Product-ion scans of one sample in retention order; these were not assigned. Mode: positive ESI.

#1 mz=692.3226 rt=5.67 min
86.0934:7 271.1181:4 590.9978:2 593.3450:6 594.8020:12 616.8783:14 648.6760:7 652.2726:3 655.7509:7 677.8412:2 678.3500:2 686.2894:18 689.0189:5 692.3256:100

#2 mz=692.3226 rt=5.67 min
70.0670:16 87.0789:26 135.0392:17 166.0858:11 209.0381:31 226.1089:5 253.1007:12 271.1127:100 557.2916:15 591.3068:7 597.3386:11 674.3439:9 675.3279:11 675.3912:12 677.3432:10

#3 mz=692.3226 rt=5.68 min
86.0982:35 136.0463:45 173.0543:34 271.1123:100 272.1171:28 284.1406:3 352.1801:31 393.1869:13 490.2124:25 605.3060:11 640.3198:13 676.3884:26 676.4485:41 677.3426:48

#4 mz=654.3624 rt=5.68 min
113.0588:16 232.1321:100 233.1345:68 416.2204:7 428.2160:21 429.2197:10 500.2887:4 501.2919:6 518.2859:5 546.2801:6 564.2900:9 565.3022:2 586.2632:6 586.7609:6 636.0143:3 636.3619:4 637.3705:7 638.3534:10 654.3533:6

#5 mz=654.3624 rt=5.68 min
97.0633:9 185.0966:13 186.1050:11 212.1038:5 220.1140:10 232.1319:100 249.1304:5 290.1402:7 297.1663:4 312.1899:5 385.0136:4 430.1516:3 431.2346:5 437.0898:5 460.2474:2 464.2307:5 481.2592:2 564.2858:9

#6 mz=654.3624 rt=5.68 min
60.0811:29 111.0800:11 143.0735:4 185.0985:8 216.1412:3 227.1031:11 232.1322:100 233.1344:17 259.0956:3 342.1514:3 345.2053:6 356.1571:3

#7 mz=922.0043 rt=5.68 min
842.6847:15 877.1049:5 917.4030:31 922.0068:100

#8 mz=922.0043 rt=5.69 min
70.0641:34 111.0426:15 136.0782:27 148.9646:11 183.1022:15 316.1448:47 359.9515:47 422.1461:21 574.9937:15 581.3942:16 640.2776:7 675.9789:30 677.9724:30 678.9677:25 712.3972:17 718.5969:4 789.9838:46 794.4839:4 808.4509:5 910.4936:12 922.0026:100

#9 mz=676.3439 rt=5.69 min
676.3436:100

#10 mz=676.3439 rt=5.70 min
86.0956:18 145.0147:5 201.1651:3 212.1071:9 230.9079:3 247.1001:7 277.1027:11 285.1649:25 310.8005:5 415.2083:14 442.1930:3 459.2415:3 474.2187:6 535.2360:8 540.2628:5 542.2751:1 577.3210:2 588.3973:6 589.2811:7 646.2852:2 651.1477:2 659.3401:5 660.3399:6 676.3429:100

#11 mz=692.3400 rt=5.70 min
89.0589:100 135.0433:24 271.1133:93 353.2120:34 510.1412:11 620.4489:20

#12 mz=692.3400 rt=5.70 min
123.0388:20 135.0417:12 141.0524:25 207.0757:11 213.1072:7 256.1232:13 271.1140:100 271.1639:2 272.1151:4 362.1701:17 374.1715:7 427.2086:18 444.2118:12 449.1179:3 471.2414:4 497.8132:5 543.2993:3 609.3311:9 641.7821:6 674.3176:9 675.3279:3 676.3328:2 677.3455:18 692.3394:47

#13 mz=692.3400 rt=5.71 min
49.9980:32 59.0498:35 111.0026:100 135.0423:66 135.0748:14 141.0497:84 143.0735:18 156.1101:11 162.1014:92 173.0582:97 212.0835:17 225.1116:19 241.1051:27 244.1098:22 257.1145:53 271.1151:99 320.1607:13 362.1425:31 392.2448:13 395.1702:7 480.2760:37 486.2278:19 498.2234:39 658.3326:12 676.3476:76

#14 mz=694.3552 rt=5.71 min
255.1299:10 334.1770:11 576.3278:6 641.0458:20 694.3544:100

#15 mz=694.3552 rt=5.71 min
70.0666:14 86.0990:21 89.0597:17 164.0054:5 165.0085:100 240.1086:11 242.0509:13 257.1526:13 258.1176:10 271.1133:44 284.1619:24 285.1624:35 302.1592:4 315.1625:5 400.1897:9 405.1798:22 457.2340:24 467.3092:34 467.3348:11 559.2869:18 560.2900:16 576.3560:14 577.3460:5 621.4009:22 627.3647:8 676.3519:28 676.3959:16 677.3506:23 678.3533:18

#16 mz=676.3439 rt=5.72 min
201.1155:1 210.1147:2 245.1110:2 430.2035:1 534.8010:3 540.2770:1 597.3985:1 631.3067:2 641.3376:1 649.8298:2 658.1273:1 674.1185:1 676.3440:100

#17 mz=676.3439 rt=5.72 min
236.9199:1 340.7583:1 360.8168:3 395.1821:1 396.3439:2 441.0463:2 587.2745:1 595.3021:1 659.3333:2 676.3438:100

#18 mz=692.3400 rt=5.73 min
271.1140:45 287.1581:2 298.2396:2 336.1843:37 467.1468:19 516.7268:26 614.2917:13 625.3262:13 666.8513:6 692.3337:100

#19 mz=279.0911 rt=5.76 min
165.0887:23 201.0432:44 223.1521:8 225.0969:23 279.0903:100

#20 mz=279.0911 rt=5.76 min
78.9845:39 167.0680:13 171.0331:4 171.8585:10 173.0509:31 192.0876:10 201.0461:100 202.0532:4 209.1039:21 224.1429:5 249.1414:18

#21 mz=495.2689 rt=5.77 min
80.9475:30 197.0753:30 339.1373:9 417.2695:2 435.2780:13 436.2855:34 448.7718:3 449.7966:13 451.7889:11 453.1406:5 495.2710:100

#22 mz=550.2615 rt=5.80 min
135.0791:22 217.1081:2 345.1601:5 391.2225:3 453.3550:7 486.2324:10 522.2632:18 550.2635:100

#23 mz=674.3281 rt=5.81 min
70.0641:10 207.1415:3 271.1181:9 449.2849:7 561.7386:7 662.0109:9 674.3264:100

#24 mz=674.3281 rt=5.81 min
73.0288:100 107.0454:31 120.0836:9 129.1004:14 161.0528:47 594.2986:7 659.3306:27

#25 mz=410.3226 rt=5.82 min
57.0544:6 135.1130:32 183.1210:6 206.1169:17 274.9313:7 275.1959:11 283.9091:28 291.1587:3 367.7929:6 410.3226:100

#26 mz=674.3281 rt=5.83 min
187.0981:2 584.9526:6 674.3307:100

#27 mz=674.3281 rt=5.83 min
70.0643:100 222.1526:49 245.1316:33 271.1128:54 413.2671:13 460.2102:22 463.1680:18 499.2169:53 546.2882:26 658.3360:36 674.3259:30

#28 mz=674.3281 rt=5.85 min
115.9622:16 199.1317:65 347.1735:34 521.6581:47 540.7388:18 544.2760:10 611.4173:5 628.8073:6 638.6483:6 674.3286:100

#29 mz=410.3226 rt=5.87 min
177.1243:3 255.9316:4 275.1991:5 309.2198:5 383.1859:12 393.2971:2 410.3224:100

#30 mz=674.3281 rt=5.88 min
560.8165:5 660.3489:4 674.3277:100

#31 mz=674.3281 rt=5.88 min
89.0586:41 135.0425:7 366.1097:14 370.2026:39 483.2069:57 490.2122:14 517.1078:14 530.2206:45 554.2443:17 590.3080:11 656.3019:11 674.3262:100

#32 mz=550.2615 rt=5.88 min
155.0667:11 279.9724:6 407.4549:7 447.1978:7 550.2616:100

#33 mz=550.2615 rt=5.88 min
175.1175:52 260.0977:8 402.2040:28 444.2193:11 478.2506:33 489.2285:12 506.2345:16 522.2644:100 523.2729:16 550.2661:88

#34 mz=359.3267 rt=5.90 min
120.0993:24 240.2291:100 241.2258:12 242.2354:11 273.8640:13 306.3140:11 342.3269:18 359.3229:22

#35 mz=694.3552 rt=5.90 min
272.1151:9 646.1763:7 655.2734:5 674.3340:6 676.3482:4 687.4017:9 689.4434:3 694.3563:100

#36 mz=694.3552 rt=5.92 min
271.1123:11 400.4498:2 542.8256:1 558.2690:2 626.3222:1 626.6698:1 672.9844:3 676.3328:4 676.5574:1 692.7175:1 694.3525:100

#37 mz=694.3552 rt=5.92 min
175.1177:12 191.9926:4 269.1023:3 271.1149:100 272.1126:7 406.2224:11 446.2357:3 523.3148:5 558.2695:4 559.2842:3 591.3212:6 648.3455:9 648.8265:3 676.3393:63 676.9651:3 677.3472:13 678.3470:6 678.7729:3 694.3534:66

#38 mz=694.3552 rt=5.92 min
87.1015:5 107.0457:31 120.0806:7 135.0385:3 141.0518:20 147.0767:12 225.1053:19 227.1258:7 271.1133:100 272.1208:4 284.1571:4 318.2074:21 321.1328:9 387.1629:4 393.1866:9 464.2816:9 624.3653:4 658.3261:8 676.3389:45 677.3501:10

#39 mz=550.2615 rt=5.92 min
191.1391:16 296.0651:10 440.8489:10 522.2491:14 550.2601:100

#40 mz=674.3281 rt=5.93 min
365.1707:42 375.2406:27 630.5696:69 656.3188:37 674.3278:100

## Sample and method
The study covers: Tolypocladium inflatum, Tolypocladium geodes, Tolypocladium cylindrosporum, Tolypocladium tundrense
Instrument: 6545 Q-TOF LC/MS
Preparation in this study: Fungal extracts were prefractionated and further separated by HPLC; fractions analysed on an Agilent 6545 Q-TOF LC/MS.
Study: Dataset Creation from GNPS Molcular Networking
